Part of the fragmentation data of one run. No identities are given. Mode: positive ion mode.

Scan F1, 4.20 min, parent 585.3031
111.0483;5, 129.1064;7, 150.0578;6, 177.1161;6, 185.0962;5
199.1121;7, 229.1566;9, 525.3068;6, 583.3085;31, 585.3043;100

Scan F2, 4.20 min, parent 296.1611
101.9922;57, 139.0530;56, 145.0197;80, 161.0733;71, 178.0923;62
189.0460;68, 207.0544;100, 233.0770;74, 251.0855;80, 277.1034;72

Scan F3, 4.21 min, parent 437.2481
129.1064;15, 136.0815;24, 164.0789;17, 166.0549;14, 180.0998;29
229.1612;14, 293.1553;17, 371.1008;15, 435.2249;16, 437.2472;100

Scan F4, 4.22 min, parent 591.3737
131.0733;32, 133.0889;100, 136.0779;29, 177.1174;48, 180.1088;25
221.1404;25, 287.0623;28, 309.2019;27, 364.1735;25, 397.2547;23

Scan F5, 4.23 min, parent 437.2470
120.0834;12, 129.1027;19, 136.0811;17, 173.1351;14, 194.0854;12
201.1249;13, 251.1514;12, 363.1281;13, 435.2308;31, 437.2471;100

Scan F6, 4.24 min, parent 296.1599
145.0176;51, 147.0213;52, 167.1199;60, 189.0491;92, 193.0692;51
207.0920;57, 233.0781;100, 234.0788;73, 235.0793;58, 294.1491;55

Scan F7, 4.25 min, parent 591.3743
89.0619;10, 117.0943;11, 131.0736;9, 133.0896;100, 136.0800;11
175.1021;14, 177.1177;54, 221.1408;9, 254.1181;7, 265.1747;8

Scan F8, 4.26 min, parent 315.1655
145.0213;56, 161.0671;48, 163.0324;36, 189.0477;51, 207.0606;71
227.1117;40, 233.0755;100, 277.1032;40, 293.1515;32, 315.1653;75

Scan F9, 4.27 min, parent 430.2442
120.0833;6, 126.0940;4, 129.1057;5, 183.1498;5, 187.1141;5
201.1262;5, 227.1239;5, 255.1206;21, 273.1305;100, 274.1345;21

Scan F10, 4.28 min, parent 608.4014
110.0772;12, 120.0872;12, 129.1052;14, 133.0892;100, 177.1164;66
178.1228;13, 221.1448;24, 303.0574;27, 315.1572;13, 591.3702;23

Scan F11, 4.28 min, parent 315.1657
145.0206;38, 161.0690;44, 189.0479;46, 207.0599;65, 233.0761;88
251.0867;42, 271.1374;35, 277.1052;77, 293.1516;43, 315.1657;100

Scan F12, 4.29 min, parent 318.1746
120.0503;50, 120.0847;62, 130.0699;93, 145.0219;60, 159.0963;100
160.1048;55, 189.0490;67, 195.1172;59, 207.0583;50, 315.6678;68

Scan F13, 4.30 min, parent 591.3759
117.0958;7, 131.0745;6, 133.0898;100, 134.0938;11, 135.0922;3
175.1008;6, 177.1173;55, 178.1205;6, 221.1434;7, 283.1846;3

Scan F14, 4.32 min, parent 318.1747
120.0460;81, 123.0475;70, 145.0186;77, 180.1145;71, 189.0483;78
207.0600;82, 233.0761;76, 246.1429;71, 257.1712;100, 277.1021;73

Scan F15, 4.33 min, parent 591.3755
131.0721;3, 133.0892;100, 134.0935;10, 175.1005;11, 177.1173;63
178.1195;9, 221.1449;14, 265.1752;6

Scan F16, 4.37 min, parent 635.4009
129.1035;11, 133.0890;100, 138.0536;9, 176.1130;10, 177.1189;52
178.1191;10, 315.1378;12, 320.1204;10, 365.1850;11, 411.2046;10

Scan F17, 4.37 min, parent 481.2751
120.0832;10, 166.0960;8, 173.1298;7, 180.1031;9, 190.0964;8
254.1479;8, 286.1136;7, 335.1706;8, 479.2588;25, 481.2746;100

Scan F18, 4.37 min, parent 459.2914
120.0860;35, 129.1065;26, 136.0764;51, 152.0800;34, 187.1169;27
201.1265;38, 215.1391;29, 299.1157;30, 300.1222;28, 317.1241;100

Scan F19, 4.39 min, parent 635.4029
131.0732;11, 133.0898;100, 169.1033;8, 170.0481;8, 175.1009;12
177.1170;51, 178.1192;12, 221.1469;21, 315.1392;14, 450.2448;7

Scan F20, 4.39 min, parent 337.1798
145.0228;37, 161.0729;44, 174.0760;26, 183.0854;32, 189.0490;37
196.0898;36, 207.0598;59, 233.0748;60, 315.1639;39, 337.1773;100

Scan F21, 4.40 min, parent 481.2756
120.0846;12, 134.0985;11, 136.0775;10, 148.0466;9, 166.0537;14
187.1168;10, 232.1127;10, 286.1154;10, 479.2608;17, 481.2748;100

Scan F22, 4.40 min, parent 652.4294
120.0860;18, 133.0896;100, 177.1177;70, 219.1312;16, 275.1557;15
437.2145;16, 635.4062;23, 636.4075;16, 650.2462;17, 652.4332;21

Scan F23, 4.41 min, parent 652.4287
133.0894;100, 134.0892;13, 175.0997;13, 177.1171;68, 178.1199;17
215.1447;14, 221.1467;19, 265.1761;12, 635.3969;28, 652.4200;16

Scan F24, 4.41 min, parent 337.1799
161.0689;22, 189.0496;51, 207.0610;39, 218.1030;26, 233.0762;63
251.0869;26, 277.1007;46, 315.1652;37, 321.1327;31, 337.1799;100

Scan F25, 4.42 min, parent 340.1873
126.0989;38, 134.0739;42, 163.0346;39, 180.1038;43, 196.1005;56
206.1190;41, 233.0753;41, 251.0848;47, 337.6806;100, 338.1765;96

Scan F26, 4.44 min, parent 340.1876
94.0681;44, 160.0798;53, 164.0778;47, 174.0776;45, 180.1087;43
189.0505;50, 207.0624;57, 233.0735;78, 234.0804;65, 337.6792;100

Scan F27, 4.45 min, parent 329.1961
120.0843;35, 123.0483;35, 133.0894;100, 138.0935;35, 146.0429;38
149.0649;33, 177.1173;37, 221.1502;33, 291.0891;32, 313.1219;54

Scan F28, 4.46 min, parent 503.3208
133.0872;48, 136.0804;42, 147.1207;39, 150.0955;61, 166.0915;46
185.1694;40, 205.1055;39, 229.1632;100, 245.1223;47, 309.1522;49

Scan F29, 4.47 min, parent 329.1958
120.0842;77, 131.0779;52, 133.0883;100, 164.0749;62, 173.0828;45
177.1166;56, 180.1100;46, 184.0531;47, 200.9944;41, 243.1197;40

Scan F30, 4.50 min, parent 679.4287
117.0916;15, 133.0893;100, 175.1024;15, 177.1174;61, 180.1025;17
182.0885;14, 221.1464;20, 314.1543;13, 343.1750;15, 388.2014;13

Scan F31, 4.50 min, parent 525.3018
120.0845;8, 137.0630;13, 138.0580;7, 156.0782;11, 164.0708;10
217.1335;7, 345.1489;8, 415.1482;7, 523.2857;29, 525.3002;100

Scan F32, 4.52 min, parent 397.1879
117.0737;8, 118.0687;19, 131.0764;7, 144.0858;7, 164.0754;20
190.0922;97, 191.0953;9, 351.1813;100, 352.1836;22, 397.1899;13

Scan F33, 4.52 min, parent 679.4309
116.0766;8, 133.0897;100, 134.0972;15, 155.0836;15, 177.1189;56
180.1082;12, 182.0853;9, 207.1194;8, 221.1461;10, 343.1752;9

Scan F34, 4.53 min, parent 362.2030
120.0820;89, 143.0891;57, 144.0930;62, 157.1015;80, 180.0692;51
202.1253;82, 228.1434;52, 277.1060;59, 360.1978;72, 362.2005;100

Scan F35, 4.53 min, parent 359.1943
145.0218;22, 174.0778;22, 189.0493;32, 196.0911;23, 207.0607;29
233.0768;41, 240.1209;22, 251.0873;31, 337.1775;47, 359.1951;100

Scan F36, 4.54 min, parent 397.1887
117.0731;6, 118.0687;18, 144.0851;8, 146.1011;7, 164.0759;15
190.0925;84, 191.0956;10, 351.1816;100, 352.1842;23, 397.1881;8

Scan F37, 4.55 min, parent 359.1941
163.0354;21, 189.0502;42, 205.1007;21, 207.0618;22, 233.0781;21
240.1239;22, 251.0860;33, 277.1042;32, 337.1760;24, 359.1922;100

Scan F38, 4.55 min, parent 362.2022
120.0826;46, 133.0910;47, 145.0942;43, 157.1034;100, 162.0604;75
183.1557;45, 185.1375;59, 199.1544;67, 233.0768;58, 362.2013;91

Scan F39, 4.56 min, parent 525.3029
120.0848;14, 136.0807;12, 163.0810;13, 180.1081;20, 182.0840;13
201.1330;14, 263.1475;15, 303.1736;16, 523.2834;45, 525.3040;100

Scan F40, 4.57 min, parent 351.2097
130.0718;33, 133.0899;31, 137.0751;29, 165.1420;27, 177.1186;40
180.1074;100, 196.1018;49, 221.0906;26, 247.0904;39, 349.2290;34

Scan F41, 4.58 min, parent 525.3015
120.0840;13, 129.1069;20, 148.0777;15, 166.0899;14, 180.1086;25
260.1066;16, 264.0983;16, 317.1077;14, 523.2871;58, 525.3023;100

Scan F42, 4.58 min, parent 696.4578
120.0833;26, 133.0900;97, 166.0978;24, 177.1157;100, 229.1576;24
257.0840;39, 512.2599;24, 679.4271;35, 680.4439;34, 696.4504;30

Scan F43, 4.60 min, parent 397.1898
117.0730;6, 118.0691;18, 144.0849;6, 146.1010;5, 164.0758;12
190.0929;75, 191.0956;8, 351.1826;100, 352.1842;15, 397.1885;6

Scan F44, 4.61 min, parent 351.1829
120.0828;24, 132.0862;15, 133.0893;22, 136.0808;15, 144.0791;14
180.1065;100, 181.1107;25, 190.0975;13, 221.1505;16, 269.1129;16

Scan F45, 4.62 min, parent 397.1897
117.0732;5, 118.0690;21, 144.0852;7, 146.1009;5, 164.0760;16
190.0928;84, 191.0952;10, 351.1822;100, 352.1845;18, 397.1876;5

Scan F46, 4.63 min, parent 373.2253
133.0895;100, 161.0984;36, 163.0913;38, 169.1372;34, 177.1170;65
180.1090;35, 195.1221;35, 297.0872;38, 371.2015;52, 373.2245;48

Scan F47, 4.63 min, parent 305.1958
110.0975;11, 120.0841;14, 121.0919;17, 126.0920;10, 133.0634;9
138.0974;13, 153.0718;7, 164.0718;8, 180.1073;100, 181.1117;20

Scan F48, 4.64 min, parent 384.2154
120.0843;40, 136.0741;41, 169.1372;36, 177.1158;41, 180.1068;78
182.0873;34, 207.0553;36, 260.0929;34, 382.1890;48, 384.2138;100

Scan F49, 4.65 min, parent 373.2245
120.0859;47, 132.0827;49, 133.0901;100, 139.0411;38, 177.1176;68
232.1310;39, 255.1691;42, 271.1533;84, 326.1661;38, 329.1994;38

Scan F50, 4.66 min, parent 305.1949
110.0622;6, 119.0877;6, 120.0844;16, 121.0911;18, 136.0794;9
136.1140;8, 138.0963;18, 166.0901;8, 180.1075;100, 181.1113;14

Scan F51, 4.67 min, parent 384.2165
110.0713;29, 120.0824;29, 124.0800;26, 133.0902;43, 137.0644;29
180.1098;62, 185.0990;26, 205.0552;31, 381.7061;36, 384.2115;100

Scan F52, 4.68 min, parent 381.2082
126.0933;37, 174.0779;38, 180.1064;48, 183.0874;40, 189.0486;44
196.0858;46, 233.0787;45, 237.1369;37, 359.2012;45, 381.2086;100

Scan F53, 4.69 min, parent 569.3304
136.0793;16, 156.0801;14, 171.0817;14, 180.1083;25, 234.1009;12
317.2105;12, 339.1779;12, 480.2642;14, 567.3150;34, 569.3287;100

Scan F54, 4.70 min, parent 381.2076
102.0699;45, 124.0428;32, 144.0871;34, 161.0712;29, 180.1075;34
183.0873;34, 234.0848;32, 240.1245;42, 359.1927;38, 381.2069;100

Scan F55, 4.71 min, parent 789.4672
133.0923;4, 173.0893;6, 175.0852;4, 215.0756;5, 355.1725;3
397.1929;4, 785.4162;4, 786.4463;4, 787.4404;7, 789.4699;100

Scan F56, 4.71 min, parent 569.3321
180.1052;13, 181.1087;12, 183.1173;15, 197.1325;17, 229.1680;11
320.1306;12, 337.1510;11, 339.1782;13, 567.3132;33, 569.3305;100

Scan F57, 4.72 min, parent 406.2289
120.0853;46, 136.0772;56, 166.0954;57, 173.1284;34, 180.1066;71
181.1155;39, 206.0851;41, 223.0651;36, 403.7223;35, 406.2326;100

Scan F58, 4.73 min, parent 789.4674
116.0728;5, 139.0420;3, 155.0736;4, 180.1027;5, 213.1632;3
249.1421;3, 291.1698;3, 634.2235;3, 786.4360;5, 789.4695;100

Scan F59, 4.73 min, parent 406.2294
120.0824;17, 133.0916;55, 136.0777;18, 142.0377;26, 150.0910;16
177.1110;18, 180.1081;34, 206.1031;16, 403.7302;24, 406.2280;100

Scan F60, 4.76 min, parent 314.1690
107.0531;58, 126.0950;100, 180.1082;47, 194.1222;40, 196.1420;51
221.1019;47, 249.0984;51, 253.0898;51, 277.0991;39, 281.1249;40

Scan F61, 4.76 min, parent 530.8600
180.1053;29, 242.1552;38, 255.1676;54, 261.1682;29, 267.1914;46
268.1753;46, 297.6967;28, 309.2172;100, 310.7049;40, 323.7127;44

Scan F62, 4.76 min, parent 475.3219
120.0831;40, 180.1080;64, 209.1367;47, 211.1530;64, 229.1622;75
242.1618;60, 254.1805;53, 255.1672;100, 268.1754;40, 287.1843;36

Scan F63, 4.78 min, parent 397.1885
118.0696;13, 120.0853;8, 144.0878;9, 164.0764;18, 190.0922;94
191.0960;10, 272.1372;56, 273.1353;10, 351.1813;100, 352.1854;33

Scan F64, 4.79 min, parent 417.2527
108.0835;20, 133.0901;31, 144.0909;28, 159.0960;20, 177.1161;29
179.0903;19, 180.1075;100, 255.1702;19, 276.1271;20, 291.1635;21

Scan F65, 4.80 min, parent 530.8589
120.0826;60, 200.1432;38, 242.1589;42, 255.1675;100, 267.1933;48
268.1749;74, 281.1871;41, 287.1832;67, 309.2151;80, 323.7141;90

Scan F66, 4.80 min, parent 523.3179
126.0964;59, 133.0886;57, 156.0773;58, 161.0972;54, 167.0869;49
180.1107;100, 181.1104;51, 215.0848;54, 229.0870;54, 521.3400;50

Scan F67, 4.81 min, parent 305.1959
108.0834;9, 120.0841;15, 121.0912;12, 124.0799;13, 138.0963;20
162.0960;8, 166.0901;16, 180.1072;100, 181.1108;15, 245.1715;16

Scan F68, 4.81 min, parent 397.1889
118.0695;17, 146.1003;9, 164.0762;13, 180.1077;9, 190.0918;61
191.0957;12, 272.1353;41, 351.1794;100, 352.1847;15, 397.1874;11

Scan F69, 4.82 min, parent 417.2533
120.0856;40, 133.0910;27, 144.0804;23, 159.0980;30, 166.0945;26
177.1178;27, 180.1091;100, 195.0934;23, 202.0927;29, 255.1627;35

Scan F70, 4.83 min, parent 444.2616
141.0707;19, 152.0757;17, 154.0910;16, 168.1048;17, 180.1066;27
229.1413;17, 301.1639;100, 302.1674;19, 317.1588;25, 444.2617;36

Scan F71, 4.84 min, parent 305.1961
108.0843;16, 120.0835;13, 121.0919;14, 124.0795;20, 138.0956;28
162.0963;10, 166.0911;13, 180.1076;100, 181.1125;8, 245.1727;15

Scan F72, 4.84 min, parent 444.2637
134.0621;13, 152.0747;21, 180.1080;32, 227.1236;14, 283.1536;17
301.1651;100, 302.1669;29, 317.1586;15, 426.2541;15, 444.2641;27

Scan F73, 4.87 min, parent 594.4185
140.1107;8, 162.1319;12, 168.1067;8, 180.1069;13, 255.2177;7
292.1057;14, 345.1982;9, 576.4038;32, 577.4153;8, 594.4178;100

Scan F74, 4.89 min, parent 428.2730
102.0547;6, 120.0823;8, 133.0911;9, 138.0983;6, 139.0668;7
166.0933;7, 180.1074;100, 181.1109;16, 187.1520;7, 414.3517;9

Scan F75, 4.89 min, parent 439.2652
120.0843;37, 133.0896;61, 150.0592;40, 168.1080;31, 177.1121;27
180.1080;100, 241.1024;28, 243.1279;28, 317.1600;28, 322.1531;26

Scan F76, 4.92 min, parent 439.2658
120.0830;52, 133.0896;83, 141.0656;41, 150.0566;43, 177.1172;61
180.1078;100, 181.1108;42, 299.1480;43, 317.1570;42, 424.1929;48

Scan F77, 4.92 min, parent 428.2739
102.0699;8, 133.0919;10, 139.0681;13, 180.1087;100, 181.1099;17
255.1225;8, 283.1227;7, 304.0297;8, 410.2458;7, 414.3432;8

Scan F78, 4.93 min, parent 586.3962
150.0942;42, 242.1581;71, 255.1685;78, 268.1747;97, 310.7027;55
322.2231;100, 322.7255;64, 323.7120;46, 364.7505;55, 365.2556;46

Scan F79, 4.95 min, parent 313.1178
107.0515;24, 173.0651;27, 207.0865;25, 210.0719;31, 221.1026;36
223.0836;24, 225.0998;57, 249.0988;78, 267.1104;100, 268.1131;26

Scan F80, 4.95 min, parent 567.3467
129.1083;62, 133.0891;100, 166.0919;89, 177.1202;61, 180.1102;76
182.0885;70, 230.1762;69, 245.1193;67, 258.1487;62, 319.1363;62

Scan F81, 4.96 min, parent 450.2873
102.0729;23, 120.0842;28, 131.0761;23, 133.0895;56, 166.0937;26
180.1080;100, 181.1064;16, 188.0761;29, 258.1201;16, 448.2468;18

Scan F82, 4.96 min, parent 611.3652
180.1064;21, 343.1754;32, 344.1828;40, 345.1907;94, 444.2242;18
470.2799;73, 486.2757;53, 608.3375;21, 609.3453;23, 611.3578;100

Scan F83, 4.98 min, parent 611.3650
180.1067;27, 343.1765;31, 344.1836;40, 345.1909;85, 470.2798;76
471.2822;24, 486.2748;69, 487.2826;20, 609.3455;27, 611.3590;100

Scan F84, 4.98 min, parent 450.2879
102.0690;52, 120.0835;52, 133.0898;89, 169.1397;24, 177.1160;29
180.1073;100, 182.1223;26, 188.0791;32, 291.1105;24, 343.2063;25

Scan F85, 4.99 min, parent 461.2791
133.0900;30, 137.0656;28, 157.0694;20, 164.0775;46, 166.0911;22
177.1164;23, 180.1064;100, 181.1113;27, 182.0896;29, 207.1189;44

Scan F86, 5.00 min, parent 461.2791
120.0861;26, 164.0751;32, 168.0800;19, 168.1070;19, 177.1170;29
180.1078;100, 181.1072;17, 182.0888;20, 207.1190;41, 294.1495;23

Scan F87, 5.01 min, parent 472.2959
124.0821;37, 133.0889;61, 166.0936;38, 177.1178;36, 180.1078;100
182.0964;40, 273.1361;28, 347.1835;93, 348.1844;28, 469.2709;34

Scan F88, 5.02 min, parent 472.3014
102.0717;19, 133.0938;34, 136.0840;13, 180.1089;37, 182.0985;18
183.1021;13, 194.1223;13, 345.1935;28, 347.1848;100, 348.1915;12

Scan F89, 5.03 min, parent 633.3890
99.0475;14, 111.0459;17, 133.0905;43, 180.1090;30, 243.1296;16
343.1777;100, 344.1807;38, 630.3549;15, 630.8571;37, 631.3641;16

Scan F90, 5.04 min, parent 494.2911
133.0919;28, 168.1071;21, 180.1085;27, 195.1266;20, 199.1199;27
311.1209;21, 399.2285;31, 491.2787;39, 491.7823;23, 494.2901;100

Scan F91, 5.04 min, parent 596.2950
136.0804;10, 180.1084;28, 274.0926;9, 292.1062;100, 293.1138;24
303.1856;8, 345.1945;15, 470.2768;10, 472.2639;15, 594.4197;13

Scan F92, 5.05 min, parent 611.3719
166.0922;15, 180.1089;15, 343.1797;16, 345.1943;100, 346.1983;26
470.2828;79, 471.2856;28, 486.2794;65, 487.2831;26, 611.3674;84

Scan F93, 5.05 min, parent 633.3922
133.0921;22, 177.1180;16, 180.1104;35, 343.1794;75, 344.1862;100
511.2423;15, 512.2562;17, 630.3532;17, 630.8625;17, 631.3570;19

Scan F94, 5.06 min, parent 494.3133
102.0687;35, 124.0838;36, 133.0900;57, 173.1038;38, 177.1172;56
180.1088;100, 187.1534;35, 343.1865;35, 491.2802;34, 491.7761;43

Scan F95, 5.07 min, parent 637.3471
180.1115;11, 343.1783;65, 344.1858;100, 345.1898;40, 469.2754;27
470.2795;10, 512.2607;19, 513.2630;5, 635.3351;5, 637.3479;47

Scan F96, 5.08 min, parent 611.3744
133.0908;12, 180.1090;19, 344.1884;15, 345.1962;75, 346.1994;20
470.2852;93, 471.2878;31, 486.2827;76, 487.2846;21, 611.3702;100

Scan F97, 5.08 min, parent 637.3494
180.1111;3, 343.1808;43, 344.1882;100, 345.1909;23, 468.2732;4
469.2761;23, 470.2836;8, 512.2593;15, 513.2612;5, 637.3492;33

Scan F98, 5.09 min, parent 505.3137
133.0911;100, 166.0975;34, 177.1215;67, 180.1112;54, 210.0964;33
211.0902;27, 255.1694;27, 287.1893;30, 323.7244;36, 355.2444;27

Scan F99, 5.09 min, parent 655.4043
133.0912;78, 159.0996;49, 177.1184;63, 180.1101;67, 303.1797;50
639.2582;50, 652.3712;98, 652.8724;100, 653.3646;80, 653.8863;57

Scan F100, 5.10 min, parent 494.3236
102.0727;100, 124.0859;55, 133.0915;81, 137.0663;29, 155.1064;29
163.1144;28, 168.1095;48, 177.1196;49, 180.1111;69, 458.3265;27

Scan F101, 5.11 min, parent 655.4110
129.1102;45, 133.0923;100, 177.1217;47, 180.1127;59, 201.1329;39
243.1370;48, 277.1659;48, 652.3675;57, 652.8682;61, 653.3787;60

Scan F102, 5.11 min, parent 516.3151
133.0943;61, 136.0795;31, 144.0808;30, 166.1002;36, 177.1197;34
180.1095;100, 196.1022;29, 226.1304;42, 513.2974;37, 513.8055;30

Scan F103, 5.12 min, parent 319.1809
124.0800;40, 126.0959;48, 136.0857;57, 148.0825;88, 166.0957;62
270.1488;65, 271.1581;100, 283.1587;47, 284.1631;39, 285.1701;58

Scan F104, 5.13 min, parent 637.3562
343.1835;37, 344.1910;100, 345.1946;22, 346.1966;4, 469.2809;16
470.2857;5, 512.2649;11, 513.2692;5, 637.3554;32

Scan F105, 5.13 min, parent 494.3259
102.0732;63, 120.0903;34, 133.0935;100, 155.1062;46, 168.1096;30
177.1245;46, 178.1241;36, 180.1122;87, 298.1384;25, 492.2087;25

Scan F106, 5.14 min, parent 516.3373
102.0726;74, 133.0923;100, 155.1086;31, 177.1225;53, 180.1105;49
225.1345;28, 226.1310;98, 231.1565;27, 513.3008;36, 513.8016;47

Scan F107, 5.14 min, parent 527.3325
120.0851;45, 133.0935;86, 144.0834;80, 165.0634;31, 166.0975;32
168.1120;28, 177.1211;54, 180.1102;100, 181.1144;35, 221.1440;43

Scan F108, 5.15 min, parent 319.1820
108.0471;47, 136.0822;85, 148.0809;100, 166.0940;48, 180.1107;66
196.1069;70, 211.1327;76, 216.1200;49, 271.1579;58, 285.1728;62

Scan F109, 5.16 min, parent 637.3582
343.1844;41, 344.1922;100, 345.1948;21, 346.1970;4, 469.2817;17
470.2852;6, 512.2667;12, 513.2700;4, 637.3569;30

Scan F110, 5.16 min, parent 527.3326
133.0932;100, 144.0849;74, 166.0993;36, 177.1222;63, 178.1276;25
180.1117;69, 185.1691;25, 188.1141;26, 221.1482;40, 525.3214;32

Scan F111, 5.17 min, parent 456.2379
168.1114;71, 180.1100;19, 285.1393;53, 313.1349;98, 314.1367;25
331.1465;60, 332.1501;27, 438.2268;64, 439.2258;18, 456.2387;100

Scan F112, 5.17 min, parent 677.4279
133.0930;100, 137.0635;32, 155.0795;35, 177.1226;95, 180.1131;72
187.1230;30, 331.1841;34, 674.3946;80, 674.8851;61, 675.4011;80

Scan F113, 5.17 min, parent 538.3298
102.0720;15, 130.0728;11, 133.0923;30, 177.1196;19, 180.1116;19
232.0850;9, 242.1660;8, 335.2404;10, 535.3179;15, 538.3250;100

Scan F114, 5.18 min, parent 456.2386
126.0977;18, 168.1105;39, 180.1125;15, 285.1380;47, 313.1361;100
314.1383;22, 331.1469;64, 332.1511;16, 438.2255;33, 456.2394;59

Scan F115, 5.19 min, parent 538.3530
102.0719;36, 124.0865;30, 133.0925;100, 155.1080;28, 177.1224;56
180.1130;45, 181.1132;24, 232.0916;39, 344.1877;21, 535.3182;44

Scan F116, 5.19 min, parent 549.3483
126.0978;23, 133.0941;100, 136.0829;25, 144.0875;29, 166.1007;25
177.1231;42, 178.1289;23, 180.1096;52, 229.1692;24, 479.2754;25

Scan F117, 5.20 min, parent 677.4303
95.0556;21, 111.0486;21, 133.0931;100, 135.0814;23, 177.1222;47
180.1111;30, 293.2085;23, 674.4041;48, 674.8920;31, 675.3990;26

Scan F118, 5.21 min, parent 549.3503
133.0933;100, 136.0850;17, 144.0846;39, 166.0988;32, 177.1246;50
180.1133;65, 188.1141;21, 221.1505;20, 530.3154;17, 531.3129;19

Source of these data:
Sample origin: Homo sapiens
Mass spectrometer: maXis
Study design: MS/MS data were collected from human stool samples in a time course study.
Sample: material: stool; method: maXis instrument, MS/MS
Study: Human Stool Study from Human Stool
